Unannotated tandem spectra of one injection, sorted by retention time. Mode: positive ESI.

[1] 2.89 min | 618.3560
167.9360 328
204.1190 548
222.1041 365
226.9731 255
248.1485 452
251.1642 328
264.1871 315
292.1747 730
293.1760 297
306.1963 411
308.2019 502
316.9580 283
326.9798 306
336.1996 790
380.2285 999
381.2267 278
397.1559 342
408.2182 265
424.2442 666
426.9975 283
430.0267 333
435.0598 506
445.4396 306
446.1689 260
469.2901 265
475.9915 338
478.9879 287
525.3492 411
531.3472 369
542.2676 397
546.3399 324
556.3484 780
558.0328 287
602.3087 548
615.2678 255
616.4222 347

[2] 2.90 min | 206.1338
76.0748 394
123.0591 260
145.0602 310
170.1163 999

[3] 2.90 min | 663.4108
133.0816 149
157.0818 190
205.1281 230
227.1768 126
292.1751 364
308.0362 139
308.1685 319
308.2011 134
315.0189 122
327.2071 124
336.2002 165
350.0332 136
373.0941 203
380.2298 176
387.2134 149
391.1753 238
424.2640 329
428.2580 136
442.2571 151
454.2690 163
475.9918 128
512.2941 159
518.0907 186
530.9422 124
565.1376 124
590.6898 155
600.3535 182
618.3721 999
619.0256 147
619.3705 468
622.0318 540
647.3774 143
648.3741 232
650.9529 306
656.1783 248
659.1077 259

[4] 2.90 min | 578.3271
103.0387 999
117.0891 109
133.0859 999
158.0434 133
175.0926 98
177.1075 163
191.0981 98
201.1191 136
228.1346 118
243.1461 121
249.1430 122
251.1526 92
264.9638 149
265.1710 131
266.1665 95
279.1371 121
327.0756 140
338.2082 161
343.0999 103
353.2196 134
361.1568 124
366.1547 149
386.2176 146
397.2556 119
472.2705 94
499.2673 95
501.3227 97
515.2333 100
531.3080 131
533.3341 100
561.3185 869
561.9129 119
562.3032 430
563.2521 112
575.3403 131
576.3764 158

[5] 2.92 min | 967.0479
228.1224 40
249.0022 21
339.9357 23
409.9202 23
453.9484 31
565.9815 27
677.9729 45
678.9791 25
775.5721 21
789.9899 100
791.0000 28
922.0118 999
923.0223 198
924.0214 54
960.9191 26

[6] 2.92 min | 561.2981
89.0253 447
89.0594 368
115.0703 447
133.0841 680
135.0893 888
147.0754 441
164.9311 643
175.0340 650
182.0934 656
183.1013 404
186.0415 576
200.1131 355
206.1330 472
221.1365 325
239.1466 484
240.1313 319
276.0814 392
279.1474 704
281.1153 533
283.1097 343
284.1058 625
309.1878 619
334.0584 453
358.1780 527
393.9180 343
415.0851 319
441.2191 343
459.2451 545
512.3038 411
515.2978 999
528.1880 355
537.7997 325
543.3030 349
544.3561 472
547.3251 937
559.3267 552

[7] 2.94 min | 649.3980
134.0872 71
175.0321 62
177.1154 55
205.1189 55
228.1174 49
230.1521 55
261.0809 50
262.1667 407
271.1695 60
280.1224 69
287.9877 55
306.0181 54
306.1276 69
306.1461 49
306.1915 620
350.2136 595
351.2139 64
371.2303 58
394.2443 330
395.2451 100
398.2604 50
406.2364 71
422.0698 58
438.2695 317
439.2705 85
482.2988 184
527.3233 86
529.3334 51
574.5125 84
591.3643 67
631.3523 52
632.3820 999
632.4352 195
633.3837 340
634.3923 134
635.3943 57

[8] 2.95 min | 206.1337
76.0762 112
102.0582 62
143.9968 45
170.1184 120
178.0580 46
188.1300 148
206.1371 999

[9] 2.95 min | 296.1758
89.0593 943
111.0740 142
133.0845 999
134.0861 460
143.1323 153
146.0912 159
155.0944 153
177.1099 417
177.1377 148
178.1085 103
221.1380 142
239.1476 117
257.2454 106
260.9423 122
276.9103 148
278.0338 103
294.1334 53

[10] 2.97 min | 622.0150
103.0367 326
133.0804 536
134.0870 216
147.0936 225
151.9407 286
175.0975 536
224.9225 256
229.9173 222
252.9364 268
264.1826 301
267.9375 320
282.2108 219
294.1882 283
311.9428 219
312.1577 259
333.9560 247
340.9817 222
351.9628 292
352.1176 277
353.2243 277
371.9720 365
413.9755 241
415.9818 353
475.9926 420
489.3182 265
538.0009 283
539.9971 314
543.3033 265
544.3300 356
546.7443 219
558.0074 228
563.2878 323
575.3295 235
605.3516 999
619.6492 216
620.3858 344

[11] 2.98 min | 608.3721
103.0378 276
131.0677 148
133.0856 556
177.1131 141
191.0928 52
202.9714 65
207.1159 117
219.1213 88
221.1418 64
225.0870 60
283.8560 56
300.0509 54
304.1096 59
353.2273 86
368.1944 58
412.1814 54
420.0435 71
427.9960 56
441.2729 61
491.4737 60
544.7997 58
547.3401 137
557.5518 66
559.3326 56
563.3209 77
571.2378 54
573.2661 78
576.3256 60
587.3334 56
591.2949 81
591.3580 999
592.3625 420
605.3600 119
606.2868 74
606.3373 262
606.3969 62

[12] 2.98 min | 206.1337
103.0721 288
143.1189 534
188.1271 999

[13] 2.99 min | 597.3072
161.0564 396
186.0871 318
186.1205 536
226.1718 424
228.1171 446
246.1086 463
272.1473 312
296.1653 363
302.0367 312
316.1725 793
360.2048 480
361.1989 374
369.1827 385
377.2290 999
377.7415 419
385.2035 519
389.1945 374
404.2230 357
405.2370 279
446.0139 547
446.9200 329
448.2526 357
469.1889 385
493.2406 385
503.3249 279
509.2453 446
515.1003 251
532.2552 491
539.2584 296
556.2389 240
559.6115 268
577.3350 430
582.3633 223
589.7191 335
594.3079 396
595.2965 312

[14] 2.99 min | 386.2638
103.0722 110
133.0834 54
147.1016 497
177.1143 124
191.1222 30
201.1270 93
205.1398 186
219.0324 27
219.1410 94
233.0719 101
245.2021 123
246.9058 94
246.9796 72
262.1788 73
265.1738 73
293.1446 93
293.1787 99
306.1952 80
311.0863 106
311.2010 109
311.2479 81
323.9403 44
333.1814 76
336.2202 82
338.2097 71
360.2116 37
369.2497 999
369.3253 109
370.2494 258
370.2793 153
371.2484 72
380.2291 50
383.2626 50
384.3418 119

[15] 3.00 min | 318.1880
89.0609 701
102.0704 244
107.0681 159
131.1239 110
133.0527 95
133.0853 999
142.8679 20
149.0228 97
155.8484 25
156.1078 111
175.0947 82
177.1084 790
178.1073 80
180.1326 91
193.0505 166
199.0749 105
199.1242 271
224.1327 111
225.0203 113
230.0138 104
232.0526 70
263.1465 90
265.1598 77
273.2199 79
283.9180 70
288.2226 22
296.0149 71
309.1873 60

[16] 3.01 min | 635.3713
89.0582 265
103.0212 84
131.0739 80
133.0852 999
147.0638 80
166.1012 84
175.0995 79
177.1125 684
204.9903 67
207.1219 74
209.1106 68
219.1198 54
221.1420 158
222.1391 52
236.1213 66
237.1466 54
265.1621 231
265.2683 75
266.0749 53
267.9644 63
282.1084 52
309.1916 122
311.1961 86
339.9057 62
353.2232 300
397.2446 204
397.4026 55
399.2513 68
415.2569 53
461.6506 74
485.1890 54
485.2858 66
547.3230 70
549.3336 67
590.3151 52
592.2704 54

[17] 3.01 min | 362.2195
133.0848 786
185.0853 324
186.0649 338
186.1298 199
202.1080 393
204.1189 796
205.1207 305
221.1695 231
238.0845 402
239.1477 495
248.1568 999
271.7845 185
278.1563 273
292.1796 310
306.1986 171
308.3233 162
318.1755 199
327.1475 199
336.2018 634
337.2130 342
345.6912 333
350.2083 365
351.2294 194
353.7261 624
358.1769 199
360.6858 546

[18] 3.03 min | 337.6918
89.0573 999
109.0245 460
131.0894 300
133.0832 938
144.0834 595
149.0215 595
152.0558 613
166.0862 741
186.0938 705
221.1387 539
223.1005 411
241.2689 141
243.0333 221
254.1439 815
257.1135 306
274.8805 460
277.0926 282
278.0408 165
289.9406 484
291.1292 349
292.2031 386
295.1474 447
303.1324 429
307.1749 619
318.6944 521
320.1459 270
329.1903 797
336.1122 282
336.1909 306

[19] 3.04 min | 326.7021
82.0720 117
89.0618 731
111.0763 271
133.0854 999
162.1140 256
174.1742 68
175.0955 213
177.1215 271
187.1149 234
195.0652 182
199.1260 219
211.0068 250
220.1629 296
227.0527 151
243.1487 355
249.0902 197
281.1931 250
283.2229 83
297.1282 176
305.0406 256
309.2816 37
318.2000 407
325.1043 71

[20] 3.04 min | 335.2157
89.0581 999
133.0880 256
134.0893 66
175.1066 152
177.1104 418
186.1102 133
199.1251 244
217.0796 176
217.1048 190
221.1349 64
232.1251 233
244.0876 178
284.1113 152
310.8600 90
316.1230 152
317.2175 109
318.2046 52
319.1013 121

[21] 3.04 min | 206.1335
103.0801 585
170.1161 999
171.1201 317
176.1140 420
188.1288 987

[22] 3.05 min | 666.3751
103.0382 570
119.0713 130
131.0727 123
133.0853 264
177.1134 183
192.0918 101
206.1379 133
221.1417 135
235.1112 149
268.1496 130
290.9236 118
317.1530 137
317.9903 110
337.2027 140
350.2212 107
362.2022 102
381.2248 110
382.2450 150
413.9872 109
425.2596 102
427.2762 98
461.1713 140
478.9886 99
503.3065 105
536.8666 132
544.2888 113
588.3558 126
615.1176 102
619.3516 166
620.3865 216
622.0255 999
623.0272 152
649.3663 497
650.3266 183
651.3436 124
664.4279 244

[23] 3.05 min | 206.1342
149.0971 73
162.1082 63
184.9743 119
206.1361 999

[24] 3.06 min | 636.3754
133.0867 242
177.1137 414
179.1055 227
217.0867 239
236.1365 215
262.1663 265
293.1676 291
294.1772 204
309.9574 210
313.0393 198
337.2097 274
351.1944 215
376.1980 329
382.2355 402
391.2000 207
396.2553 210
400.2249 250
402.1514 233
404.0051 195
425.2434 198
426.2749 504
427.2698 323
431.0995 218
451.1667 195
484.2526 224
510.5102 294
524.3079 253
560.9603 233
568.3566 210
569.1825 550
617.2481 230
619.2028 268
619.3597 999
620.3692 370
621.3572 332
634.6828 207

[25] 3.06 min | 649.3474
175.0941 692
191.0897 440
193.1235 349
219.1496 489
223.1387 328
267.1819 419
276.1326 601
276.1783 440
291.1353 370
297.1515 349
332.1707 322
364.2201 391
368.1248 238
384.1436 384
402.2446 398
422.9646 496
450.1939 769
459.2563 231
492.9194 440
500.2667 510
533.9837 217
549.2874 301
557.0189 846
570.7778 447
577.9622 314
589.2167 238
592.2155 265
598.8188 175
606.9525 440
623.2246 363
624.2993 245
635.3824 391
644.9260 748
646.0054 370
647.3536 398
647.4551 999

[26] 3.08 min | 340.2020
89.0592 664
90.0661 51
102.0541 28
121.0277 69
124.0853 111
131.0681 84
133.0847 999
134.0876 90
146.0903 36
153.0701 44
155.1006 118
175.0929 110
177.1122 539
178.1198 62
184.0072 63
195.1198 36
199.1202 51
203.1067 51
221.1376 189
223.1522 147
259.8657 29
265.1573 40
265.9520 34
274.0123 48
281.1001 32
283.1771 49
285.0681 31
285.1455 42
286.1324 48
295.1971 37
298.9855 55
299.1671 41
309.1907 55
327.1916 48
338.2035 42

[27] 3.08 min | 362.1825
89.0604 884
133.0839 999
134.0882 235
177.1085 444
187.1016 323
189.1016 260
201.1032 211
201.1289 164
213.0310 194
219.0927 290
232.1346 581
239.1505 214
254.1457 293
262.1673 238
265.1640 161
283.1725 189
286.1900 367
300.0340 183
308.1664 203
347.1865 257
350.2188 287
351.1950 405
351.2248 235
351.6897 249
352.1998 227
359.6770 266

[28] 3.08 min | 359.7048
89.0596 421
131.0704 74
133.0857 999
135.0793 78
144.0786 90
173.0759 138
177.1091 222
199.1188 65
210.1167 56
221.1333 66
223.0579 80
228.1194 66
232.1328 135
254.1535 79
277.1576 59
281.8601 74
283.1573 59
329.6912 75
331.0664 117
331.1717 77
337.1679 121
340.2104 138
340.7167 111
341.2078 70
351.1996 477
351.2377 76
351.7000 323
352.2192 161

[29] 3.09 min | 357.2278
89.0586 783
112.1170 139
121.0262 95
133.0862 507
174.0773 180
177.1101 394
178.1152 116
179.0655 151
188.1015 148
189.0388 66
189.1131 140
193.0466 74
199.1294 139
211.9851 85
212.0100 103
215.1019 67
221.1362 490
233.0653 89
252.8048 124
265.1640 144
283.1518 77
296.1897 254
297.2752 79
317.1774 83
318.6925 115
340.2058 999
340.7137 444
341.2212 190
348.7261 151
351.1988 263
351.7026 112
353.2235 79
355.1856 161
355.2976 115

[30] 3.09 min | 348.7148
89.0598 999
133.0827 929
133.1500 257
146.0893 233
151.0949 72
155.0982 213
156.1017 248
159.0405 215
177.1144 753
178.1088 162
179.1089 178
184.8257 86
187.9904 119
195.1199 134
199.1260 189
202.0659 147
210.1143 246
210.1352 202
218.0789 180
221.1336 334
230.0674 110
239.1423 147
243.1563 130
247.2374 110
253.0504 114
265.1614 132
290.0002 173
293.1628 241
305.2499 200
309.1968 211
310.2087 200
340.2159 571
346.2477 184
347.1066 198
347.1734 108
347.1948 92

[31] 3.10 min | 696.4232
117.0927 24
133.0842 181
134.0901 33
175.0942 20
177.1094 186
187.0876 22
193.0569 36
195.0993 18
219.1362 21
221.1396 18
222.1752 25
224.1797 23
240.1346 18
254.1128 26
279.9633 32
364.1159 23
392.8226 17
397.2379 15
430.9764 22
441.2614 18
460.2871 19
477.6526 23
531.3290 21
545.8620 21
547.3242 18
605.3114 16
621.0930 16
637.0529 15
658.2278 21
679.4146 152
680.4187 94
681.4365 19
693.4066 37
694.3937 27
694.7619 21
696.4329 999

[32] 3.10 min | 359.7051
89.0580 952
133.0842 999
134.0878 351
177.1126 344
188.1036 420
194.0383 174
194.1089 431
229.0973 224
238.9770 319
239.1508 290
261.1147 271
266.1750 348
269.8930 116
280.1618 239
301.2201 159
305.6929 358
311.1056 138
312.1445 232
336.1430 264
340.2151 376
340.7108 253
341.2089 206
348.7213 311
351.2114 268
351.6993 438

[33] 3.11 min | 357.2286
89.0594 999
103.0352 59
104.0433 62
125.0232 220
133.0862 228
161.1191 360
163.0983 261
165.0654 253
173.1225 84
175.1362 235
177.1143 742
211.0920 320
221.1382 341
238.1347 327
245.1487 191
266.1584 279
280.1794 283
301.1356 290
309.1826 264
317.9643 228
338.8705 121
339.2543 290
340.2098 481
340.2579 602
341.2240 305
342.1882 235
348.7213 81
351.2028 334

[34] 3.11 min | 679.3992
85.0298 623
103.0323 449
167.0635 420
205.1137 709
211.1078 536
223.1547 434
249.1471 456
265.1630 442
269.0194 507
292.1796 536
306.9957 391
380.2372 536
382.2357 753
395.2400 521
426.2711 507
435.9898 521
439.2545 703
470.2905 608
475.9986 768
495.1254 413
509.6843 934
513.2980 413
533.9676 449
547.3167 384
550.2169 434
567.3458 840
573.0438 659
584.4341 623
586.0526 485
615.1611 420
632.3862 615
644.7209 536
662.3569 652
663.3961 999
664.3564 377
664.4031 709

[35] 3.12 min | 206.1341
93.0698 63
97.1038 55
106.9883 26
125.0928 60
159.0642 71
170.1200 65
189.1110 191
206.1374 999

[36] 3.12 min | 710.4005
111.0424 394
176.0994 382
177.1118 382
197.1162 511
201.1227 394
223.1492 464
228.1126 641
267.1897 411
294.1870 353
308.1102 353
331.2063 453
380.0778 394
382.2558 476
432.8158 464
456.2211 335
463.2230 441
469.0499 470
486.9176 429
495.6911 429
501.0166 359
542.0984 494
567.1010 505
608.0692 600
616.2895 476
622.6815 435
634.1489 370
635.0389 394
645.3708 564
663.3793 435
664.3804 400
666.2468 364
693.3854 817
694.4004 999
695.3882 582
696.4399 329
708.4534 558

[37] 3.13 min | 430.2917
145.1025 166
147.1021 304
191.1254 204
210.0924 50
211.0978 186
215.1244 170
228.1323 322
233.1493 173
263.0772 98
279.1750 175
290.1596 232
301.8620 120
317.1941 211
339.2066 159
369.1888 125
371.0999 139
379.1761 250
380.2228 120
382.0860 145
396.2010 109
396.2661 159
405.9503 118
406.2509 220
408.7445 225
411.2178 125
413.2718 999
414.2469 102
414.2738 186
415.2510 173
415.2863 254
424.2573 275
428.2724 123
430.2971 322

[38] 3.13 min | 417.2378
89.0612 127
94.0641 109
133.0933 150
149.0929 114
160.1012 243
179.1147 121
185.1665 117
188.1241 125
203.0697 187
218.1116 132
219.1358 125
226.1008 134
227.0660 200
228.1188 999
247.1294 127
277.0923 113
292.1737 200
297.0750 162
300.6955 182
312.1768 129
323.0890 106
333.6821 105
336.2187 183
337.1541 100
337.2104 105
355.7148 142
380.2260 206
381.2244 154
392.7071 261
394.6969 105
396.2022 183
398.2434 177
401.4482 138
408.7274 185
409.2296 220
415.2543 116

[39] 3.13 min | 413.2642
89.0600 368
133.0931 260
142.0881 306
145.0626 250
147.0993 238
160.0910 208
164.9214 176
174.9775 329
191.1325 309
198.1071 283
202.0969 277
218.0369 228
227.0628 299
228.1183 508
233.0681 225
240.1153 267
253.1574 182
255.0612 221
285.0905 296
292.1688 195
301.1921 218
306.1895 316
336.2036 410
342.0763 260
348.1693 218
367.2486 182
379.1797 231
380.2249 283
381.2012 999
382.2024 267
382.7356 205
391.1580 241
392.6931 225
394.2478 244
397.2355 250
406.2558 244

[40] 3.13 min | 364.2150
89.0591 615
90.0660 61
131.0722 37
133.0858 999
134.0876 69
140.0645 54
146.0943 132
155.1035 60
174.1158 63
175.0990 66
177.1120 455
178.1113 32
179.1195 54
190.1171 69
195.1291 36
200.1074 47
204.1253 39
205.1458 72
212.0848 38
219.1166 80
221.1430 209
244.1581 54
252.1522 66
261.1323 69
263.8514 36
309.1846 89
319.2035 58
321.1890 67
327.2138 68
328.2113 104
347.3106 41
353.2224 50
362.2251 99
364.2189 36

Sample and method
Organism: Homo sapiens
Acquired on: maXis
Preparation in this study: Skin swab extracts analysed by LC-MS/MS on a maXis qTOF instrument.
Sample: material: skin swab extract
Project: skin swabs
MassIVE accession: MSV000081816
